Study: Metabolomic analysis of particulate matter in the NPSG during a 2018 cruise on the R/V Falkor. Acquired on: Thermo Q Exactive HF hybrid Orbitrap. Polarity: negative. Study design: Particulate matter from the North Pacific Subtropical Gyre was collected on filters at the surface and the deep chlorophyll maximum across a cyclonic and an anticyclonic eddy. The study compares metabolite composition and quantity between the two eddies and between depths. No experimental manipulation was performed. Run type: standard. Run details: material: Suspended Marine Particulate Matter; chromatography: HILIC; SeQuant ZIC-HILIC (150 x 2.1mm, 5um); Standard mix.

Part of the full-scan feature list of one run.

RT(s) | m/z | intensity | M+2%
614 | 61.002 | 5.2e5 | -
614 | 237.124 | 9.1e4 | -
614 | 117.091 | 8.7e4 | -
614 | 76.997 | 8.2e4 | -
614 | 207.953 | 7.1e4 | -
615 | 74.024 | 1.2e5 | -
616 | 121.051 | 5.4e5 | -
616 | 65.013 | 5.3e5 | -
616 | 148.051 | 4.8e5 | -
616 | 163.062 | 4.8e5 | -
616 | 82.029 | 4.8e5 | -
616 | 122.035 | 4.7e5 | -
616 | 134.035 | 4.3e5 | -
616 | 136.051 | 4.2e5 | -
616 | 81.045 | 4.0e5 | -
616 | 150.066 | 3.8e5 | -
616 | 124.051 | 3.8e5 | -
616 | 123.055 | 3.5e5 | -
616 | 82.040 | 3.5e5 | -
616 | 107.024 | 3.5e5 | -
616 | 108.019 | 2.8e5 | -
616 | 138.066 | 2.6e5 | -
616 | 93.008 | 2.0e5 | -
616 | 198.078 | 1.8e5 | -
616 | 114.019 | 1.5e5 | -
616 | 184.062 | 1.4e5 | -
616 | 83.993 | 1.3e5 | -
616 | 96.056 | 1.3e5 | -
616 | 225.089 | 1.2e5 | -
616 | 99.019 | 1.1e5 | -
616 | 136.957 | 9.0e4 | -
617 | 60.967 | 3.1e5 | -
617 | 61.010 | 1.6e5 | -
618 | 174.059 | 3.5e5 | -
618 | 218.049 | 2.7e5 | -
618 | 157.061 | 1.8e5 | -
618 | 240.019 | 1.7e5 | -
618 | 140.071 | 1.1e5 | -
618 | 277.129 | 9.1e4 | -
619 | 60.974 | 1.4e5 | -
619 | 198.955 | 1.2e5 | -
619 | 348.870 | 9.7e4 | -
620 | 134.987 | 9.0e4 | -
620 | 120.056 | 5.4e5 | -
620 | 105.045 | 5.1e5 | -
620 | 130.040 | 5.0e5 | -
620 | 131.035 | 4.0e5 | -
620 | 171.067 | 3.8e5 | -
620 | 133.051 | 3.7e5 | -
620 | 157.051 | 3.6e5 | -
620 | 107.043 | 3.3e5 | -
620 | 186.078 | 3.1e5 | -
620 | 150.066 | 2.9e5 | -
620 | 175.061 | 2.8e5 | -
620 | 90.009 | 2.3e5 | -
620 | 203.092 | 1.5e5 | -
620 | 146.071 | 1.4e5 | -
621 | 152.970 | 1.7e5 | -
621 | 61.009 | 1.4e5 | -
623 | 311.897 | 1.5e5 | -
623 | 157.015 | 1.0e5 | -
624 | 79.956 | 2.1e5 | -
624 | 227.336 | 1.6e5 | -
624 | 163.987 | 1.5e5 | -
625 | 147.067 | 1.0e5 | -
626 | 89.023 | 1.0e5 | -
626 | 310.898 | 9.2e4 | -
629 | 139.960 | 2.2e5 | -
629 | 562.875 | 1.1e5 | -
629 | 255.923 | 9.6e4 | -
629 | 144.056 | 1.4e5 | -
629 | 134.986 | 1.1e5 | -
629 | 198.955 | 9.8e4 | -
630 | 84.008 | 1.6e5 | -
630 | 117.091 | 1.1e5 | -
631 | 65.013 | 3.8e5 | -
631 | 95.024 | 1.7e5 | -
631 | 111.019 | 1.2e5 | -
632 | 136.957 | 7.2e4 | -
633 | 219.087 | 1.4e5 | -
633 | 312.397 | 9.5e4 | -
633 | 149.994 | 8.9e4 | -
634 | 311.398 | 1.5e5 | -
634 | 75.008 | 1.4e5 | -
634 | 203.092 | 1.0e5 | -
635 | 158.963 | 1.2e5 | -
636 | 664.119 | 3.4e5 | -
636 | 230.954 | 9.9e4 | -
636 | 215.092 | 9.1e4 | -
636 | 328.906 | 8.2e4 | -
638 | 125.035 | 1.1e5 | -
639 | 310.898 | 1.2e5 | -
639 | 114.019 | 1.1e5 | -
640 | 165.018 | 2.2e5 | -
640 | 76.997 | 1.2e5 | -
640 | 207.953 | 1.1e5 | -
640 | 96.969 | 7.8e4 | -
641 | 60.967 | 5.1e5 | -
641 | 177.077 | 1.1e5 | -
641 | 78.918 | 9.3e4 | -
